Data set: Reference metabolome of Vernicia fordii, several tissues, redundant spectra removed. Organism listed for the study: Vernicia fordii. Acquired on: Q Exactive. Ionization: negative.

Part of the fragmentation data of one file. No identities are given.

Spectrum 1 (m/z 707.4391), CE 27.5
strong (>30%): 211.1339 277.2179
medium (5-30%): 183.1387 212.1373 253.0933
weak (<5%): 59.0126 71.0127 101.0235 278.2214 447.2243

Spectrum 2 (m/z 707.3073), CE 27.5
strong (>30%): 61.9872 207.1027 209.1183 225.1133 635.3086 671.3294 707.3064
medium (5-30%): 59.0127 71.0127 78.9580 83.0491 87.0077 101.0236 109.0650 125.0237 163.1124 171.1022 208.1056 210.1220 226.1165 227.1292 253.0933 399.2170 417.2285 443.1921 461.2034 653.3190 672.3297

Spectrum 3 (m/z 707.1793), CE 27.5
strong (>30%): 289.0725
medium (5-30%): 97.0286 109.0286 123.0444 125.0237 137.0238 149.0239 151.0394 161.0604 177.0190 179.0346 189.0191 203.0713 205.0143 205.0506 216.0064 245.0823 271.0622 273.0779 290.0757 310.0487 311.0568 323.0567 329.0679 417.0993 435.1093 689.1660 707.1781

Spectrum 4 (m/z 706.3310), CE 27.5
strong (>30%): 61.9872
weak (<5%): 674.3489

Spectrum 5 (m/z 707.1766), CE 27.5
strong (>30%): 61.9872 328.0232 343.0467
medium (5-30%): 59.0127 119.0493 297.9759 312.9998 329.0278 344.0500 485.3307 644.3916 657.1856
weak (<5%): 71.0126 96.9590 125.0236 145.0290 169.0139 209.1183 269.9808 285.0061 314.0060 643.3868

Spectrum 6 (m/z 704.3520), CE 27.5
strong (>30%): 61.9872

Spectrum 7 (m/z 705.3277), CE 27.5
strong (>30%): 61.9872 71.0127 209.1182 211.1340
medium (5-30%): 59.0126 78.9580 80.9642 101.0233 109.0651 163.1129 171.1021 183.1383 199.1344 207.1024 223.1339 225.1130 227.1289 253.0932 461.2012 655.3283 673.3414 705.3339
weak (<5%): 89.0234 181.1227 197.1179 243.1239 401.2326 637.3228

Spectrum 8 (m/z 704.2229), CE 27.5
strong (>30%): 61.9872
medium (5-30%): 59.0126
weak (<5%): 484.1554 557.1898 558.1929 644.2304

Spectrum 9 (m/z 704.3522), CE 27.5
strong (>30%): 61.9872

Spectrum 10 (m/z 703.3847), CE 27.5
strong (>30%): 57.0466 78.9573 171.1022 229.2083 241.1441 277.2153 509.1853

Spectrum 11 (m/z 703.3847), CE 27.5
strong (>30%): 207.1017 277.2179
medium (5-30%): 59.0124 63.9299 78.9581 109.0650 197.2037 241.1456 253.0916 255.2325 342.3081 353.7610 442.2052 543.0736 574.8278

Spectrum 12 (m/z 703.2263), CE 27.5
strong (>30%): 125.0237 169.0138 703.2307
medium (5-30%): 71.0128 107.0129 123.0080 126.0271 139.0032 140.0110 151.0031 168.0060 170.0173 183.0295 313.0572 551.1259
weak (<5%): 95.0129 111.0079 124.0171 136.9875 137.0236 175.0391 190.0631 211.0248 297.0623 300.9996 345.1363 533.1123 550.1227

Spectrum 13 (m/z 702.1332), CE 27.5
strong (>30%): 125.0237 169.0139 702.1325
medium (5-30%): 95.0129 107.0130 123.0081 139.0032 140.0110 151.0031 166.9981 168.0062 313.0573 380.0998 398.1101 532.1111 550.1215
weak (<5%): 67.0177 71.0127 97.0285 111.0080 124.0166 126.0272 141.0191 170.0173 211.0249 295.0468 465.0681 551.1235

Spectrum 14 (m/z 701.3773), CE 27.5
strong (>30%): 211.1339
medium (5-30%): 59.0126 183.1387 212.1372 447.2245
weak (<5%): 253.0932

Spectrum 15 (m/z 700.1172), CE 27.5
strong (>30%): 125.0237 169.0138 700.1167
medium (5-30%): 107.0130 123.0080 139.0029 140.0111 168.0058 548.1066
weak (<5%): 69.0335 71.0128 82.0290 95.0129 97.0286 111.0080 124.0162 136.9875 141.0185 151.0033 166.9982 170.0171 190.0502 193.0140 211.0246 313.0571 378.0844 396.0941 633.0754

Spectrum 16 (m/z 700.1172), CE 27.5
strong (>30%): 125.0237 169.0139 700.1172
medium (5-30%): 95.0129 107.0130 123.0081 140.0110 166.9980 168.0061 378.0838 396.0945 530.0947 548.1064
weak (<5%): 82.0288 97.0287 111.0080 124.0161 126.0272 139.0032 151.0030 170.0175 190.0508 211.0241 234.0411 295.0466 313.0583 531.0992 549.1085

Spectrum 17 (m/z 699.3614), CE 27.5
strong (>30%): 59.0126 171.1024 403.2502 621.3293 639.3408
medium (5-30%): 61.9872 71.0127 83.0493 85.0286 87.0077 89.0234 96.9594 101.0234 111.0807 113.0236 125.0237 125.0965 209.1175 211.1341 215.1445 231.1397 233.1547 235.0811 249.1504 385.2398 421.2594 622.3328 640.3426

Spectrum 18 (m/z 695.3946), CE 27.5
strong (>30%): 85.9704 95.9669 152.9633 152.9951 158.0503 418.3158 475.8128 489.4282 490.5801 537.4756 610.5818

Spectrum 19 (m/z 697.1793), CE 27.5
strong (>30%): 59.0126
weak (<5%): 121.0289

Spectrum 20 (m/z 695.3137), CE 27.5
strong (>30%): 59.0127 695.3129
medium (5-30%): 78.9579

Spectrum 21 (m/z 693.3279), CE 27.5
strong (>30%): 209.1182 211.1339 693.3271
medium (5-30%): 210.1217 212.1376 227.1289 253.0937 447.2253
weak (<5%): 59.0126 61.9871 71.0126 89.0236 101.0237 171.1019 183.1385 235.0824 445.2068 639.3387

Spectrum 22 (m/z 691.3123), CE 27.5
strong (>30%): 61.9872 209.1182
medium (5-30%): 59.0127 71.0126 78.9579 152.9957 207.1024 211.1342 225.1135 227.1292 253.0919 277.2157 445.2098 637.3218 655.3321 656.3361 691.3132
weak (<5%): 51.0386 89.0238 96.9590 101.0237 111.9054 210.1219 401.2322 459.9297 477.2945

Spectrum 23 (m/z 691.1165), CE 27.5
strong (>30%): 125.0237 169.0139 539.1052 691.1164
medium (5-30%): 95.0128 107.0130 123.0081 139.0031 140.0112 151.0034 166.9980 168.0060 369.0833 387.0944 521.0944 540.1085
weak (<5%): 67.0178 69.0333 71.0127 97.0286 111.0078 124.0163 141.0190 170.0172 211.0251 295.0471 313.0576 522.1008

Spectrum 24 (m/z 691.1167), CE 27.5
strong (>30%): 125.0237 169.0138 539.1050 691.1178
medium (5-30%): 95.0128 107.0130 123.0081 139.0031 140.0110 151.0032 166.9981 168.0060 313.0575 369.0830 387.0944 521.0945
weak (<5%): 67.0178 71.0127 97.0286 111.0078 124.0170 126.0273 136.9872 170.0173 249.0416 522.0973 540.1097

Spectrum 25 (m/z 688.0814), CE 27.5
strong (>30%): 300.9996 316.9945
medium (5-30%): 111.0080 125.0237 163.0032 178.9982 189.0191 206.0095 217.0137 229.0139 245.0095 247.0248 257.0091 273.0036 275.0209 299.9925 302.0026 312.0161 315.9864 337.9946 340.0111 463.0550 481.0628 520.0728 621.0706 648.0624 670.0715 688.0831

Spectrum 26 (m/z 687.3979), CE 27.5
strong (>30%): 150.0681 525.3442 687.4013
medium (5-30%): 125.0237 163.0759 164.0840 169.0139 179.1075 464.3156 479.3391 526.3473
weak (<5%): 59.0127 71.0126 85.0287 96.9591 107.0132 123.0080 137.0239 149.0603 151.0034 151.0710 178.1000 300.9988 313.0571 343.2504 345.2290 507.3288 524.3353

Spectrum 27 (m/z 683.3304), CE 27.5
strong (>30%): 59.0127 299.2023 461.2556
medium (5-30%): 71.0127 73.0284 85.0285 101.0235 113.0236 161.0450 300.2054 462.2590
weak (<5%): 83.0127 99.0079 125.0236 169.0141 289.0726 623.3077

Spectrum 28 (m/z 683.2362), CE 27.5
strong (>30%): 125.0237 145.0289 169.0138 489.1050 683.2409
medium (5-30%): 59.0127 71.0127 107.0130 117.0338 119.0495 123.0081 134.0367 139.0030 151.0031 160.0160 161.0241 163.0397 168.0060 175.0250 175.0402 211.0246 271.0482 313.0572 359.2817 490.1080 519.1913 537.1987
weak (<5%): 140.0111

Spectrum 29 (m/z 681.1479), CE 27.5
strong (>30%): 312.9996 328.0230 343.0465
medium (5-30%): 160.0161 269.9812 285.0047 297.9760 329.0276 344.0499 681.1474
weak (<5%): 132.0211 175.0396 298.9804 314.0039

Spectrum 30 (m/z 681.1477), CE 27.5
strong (>30%): 297.9761 312.9997 328.0231 343.0465
medium (5-30%): 160.0162 175.0396 269.9810 285.0049 329.0272 344.0500 681.1483
weak (<5%): 132.0212 298.9804 314.0041

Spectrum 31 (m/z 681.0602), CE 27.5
strong (>30%): 169.0138 301.0005 316.9949
medium (5-30%): 63.9740 83.0131 96.9590 111.0081 125.0237 137.0242 145.0293 154.9985 161.0237 163.0041 189.0191 193.0134 205.0137 217.0138 233.0094 235.0249 245.0081 261.0041 275.0202 286.9843 289.0712 304.0474 304.9933 314.9792 463.0504

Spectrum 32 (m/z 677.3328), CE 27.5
strong (>30%): 211.1336 677.3391
medium (5-30%): 59.0126 61.9871 67.9943 71.0127 78.9581 152.9955 212.1383 288.2005 418.7154 447.2223 488.5970 531.0315

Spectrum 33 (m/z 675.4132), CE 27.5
strong (>30%): 59.0127
medium (5-30%): 227.2020
weak (<5%): 309.1524

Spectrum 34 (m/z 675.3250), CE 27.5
strong (>30%): 675.3250
medium (5-30%): 107.0130 123.0080 125.0237 139.0031 151.0031 169.0138 287.2235 449.2766 583.2767
weak (<5%): 59.0127 67.0178 71.0127 79.0178 95.0129 111.0079 124.0152 136.9874 140.0111 141.0187 168.0058 209.1182 210.1213 301.0000 431.2674 450.2795 584.2802 601.2871

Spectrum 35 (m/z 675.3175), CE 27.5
strong (>30%): 61.9872 197.1182 209.1182 675.3250
medium (5-30%): 59.0127 71.0126 89.0232 96.9588 101.0235 109.0648 125.0236 169.0133 169.1229 171.1018 183.1393 185.1187 207.1028 210.1217 211.1349 212.1378 225.1130 227.1282 228.1322 253.0927 433.2074 615.4154 621.3279 639.3381

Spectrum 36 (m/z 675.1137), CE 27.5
strong (>30%): 96.9591 125.0237 289.0724 407.0776 425.0886
medium (5-30%): 109.0286 123.0445 137.0239 151.0396 161.0241 175.0392 191.0558 245.0821 287.0564 327.0885 451.1042 577.1365
weak (<5%): 57.0333 93.0335 173.0453 187.0399 203.0715 205.0506 255.0305 299.0570 408.0800 426.0909 578.1370

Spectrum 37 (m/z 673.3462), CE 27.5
strong (>30%): 209.1182 521.3343 673.3445
medium (5-30%): 59.0126 71.0128 123.0080 125.0237 169.0138 227.1288 341.2699 359.2812 522.3392
weak (<5%): 83.0491 85.0286 89.0235 95.0128 101.0234 107.0129 113.0236 137.0240 139.0026 151.0032 168.0062 210.1215 211.0236 253.0930 301.0003 313.2404

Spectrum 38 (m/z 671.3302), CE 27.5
strong (>30%): 519.3187 671.3265
medium (5-30%): 59.0127 71.0127 123.0081 125.0237 169.0139 339.2547 357.2652 520.3221
weak (<5%): 85.0286 89.0234 95.0129 101.0235 107.0129 113.0237 139.0032 140.0109 141.0182 150.0684 151.0032 168.0057 209.1188 211.0242 225.1128 271.0449 327.2542 501.3081

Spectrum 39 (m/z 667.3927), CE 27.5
strong (>30%): 59.0126 71.0127 667.3926
medium (5-30%): 73.0283 85.0285 89.0234 101.0235 113.0236 119.0343 505.3398
weak (<5%): 55.0176 57.0334 58.0049 72.9920 83.0128 87.0077 95.0128 96.9592 99.0078 111.0079 125.0236 145.0289 159.0296 161.0451 169.0141 179.0563 487.3300 506.3446

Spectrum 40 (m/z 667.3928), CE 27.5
strong (>30%): 71.0127 667.3928
medium (5-30%): 59.0126 73.0284 83.0128 85.0284 89.0234 96.9592 101.0235 113.0235 312.9998 323.0776 328.0232 343.0464 505.3386
weak (<5%): 55.0177 57.0334 72.9920 87.0079 95.0129 99.0079 111.0079 119.0343 125.0236 161.0240 161.0448 169.0139 297.9762

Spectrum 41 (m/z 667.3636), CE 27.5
strong (>30%): 61.8980 97.1066 104.0047 189.1591 391.8283

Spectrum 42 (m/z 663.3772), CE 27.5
strong (>30%): 59.0126 199.1702
medium (5-30%): 200.1737 295.1346 307.1349 325.1461 385.1666
weak (<5%): 109.0287 233.1180 277.1242 343.1550 403.1777 603.3549

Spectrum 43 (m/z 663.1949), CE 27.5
strong (>30%): 173.0452 337.0937
medium (5-30%): 93.0336 119.0495 163.0396 191.0559
weak (<5%): 67.0179 71.0127 111.0444 137.0238 155.0343 174.0486 338.0973

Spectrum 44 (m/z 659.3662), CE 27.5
strong (>30%): 659.3661
medium (5-30%): 123.0080 125.0237 151.0031 169.0138
weak (<5%): 59.0127 67.0178 71.0127 79.0178 83.0128 85.0285 95.0129 97.0285 101.0235 107.0130 109.0286 111.0080 124.0154 127.0029 136.9872 139.0031 140.0111 141.0189 153.0187 168.0062 170.0168 209.1175 313.0572

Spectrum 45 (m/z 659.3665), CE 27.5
strong (>30%): 659.3661
medium (5-30%): 123.0080 125.0237 151.0031 169.0138
weak (<5%): 59.0127 61.9870 67.0176 71.0127 73.0281 79.0177 83.0128 85.0285 95.0129 97.0285 101.0234 107.0131 111.0079 124.0164 136.9877 139.0030 140.0110 141.0189 153.0189 165.0190 168.0060 209.1180 313.0565

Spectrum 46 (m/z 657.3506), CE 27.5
strong (>30%): 657.3505
medium (5-30%): 107.0130 123.0080 125.0237 139.0031 151.0031 169.0138
weak (<5%): 59.0127 67.0176 71.0128 79.0178 83.0127 85.0284 95.0128 97.0284 101.0234 111.0078 113.0233 124.0171 127.0029 136.9875 140.0108 141.0186 153.0190 168.0059 170.0169 313.0575 627.3405

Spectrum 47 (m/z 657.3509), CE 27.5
strong (>30%): 657.3505
medium (5-30%): 123.0080 125.0238 151.0032 169.0139
weak (<5%): 59.0127 67.0177 71.0128 79.0179 83.0125 85.0284 95.0129 97.0284 101.0233 107.0129 111.0079 124.0159 136.9873 139.0030 140.0110 141.0187 153.0186 168.0061 170.0170 209.1183 211.1342 313.0572 627.3389

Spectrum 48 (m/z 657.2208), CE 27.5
strong (>30%): 125.0237 137.0238 223.0977 271.0620 289.0724 495.1673
medium (5-30%): 57.0334 59.0127 83.0127 93.0337 109.0286 123.0444 145.0288 149.0238 151.0397 159.0446 161.0604 165.0189 169.0137 179.1074 191.0559 203.0712 205.0504 245.0821 253.0517 290.0758 385.1509 657.2178

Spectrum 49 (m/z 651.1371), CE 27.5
strong (>30%): 297.9761 312.9997 328.0231 343.0466
medium (5-30%): 145.0290 269.9811 285.0047 314.0040 329.0273 344.0499 651.1392
weak (<5%): 117.0338 119.0494 298.9803

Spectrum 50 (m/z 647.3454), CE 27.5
strong (>30%): 289.0725 375.2758
medium (5-30%): 57.0334 109.0286 125.0237 137.0238 145.0289 203.0712 245.0822 271.0618 376.2792 497.3134 647.3466
weak (<5%): 83.0127 123.0445 149.0238 151.0394 159.0446 161.0602 179.0348 185.0605 187.0398 205.0504 253.0510 290.0763 509.3142 603.3544

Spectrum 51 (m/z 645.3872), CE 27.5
strong (>30%): 83.0492 127.0394 139.0759 601.3973 645.3896
medium (5-30%): 59.0126 61.9872 71.0127 73.0283 83.0126 85.0284 101.0235 113.0236 119.0496 120.0530 121.0651 137.0602 165.0553 197.1182 517.3397 525.3362 535.3495 602.3994
weak (<5%): 89.0235 125.0239 145.0289 439.3434 627.3802
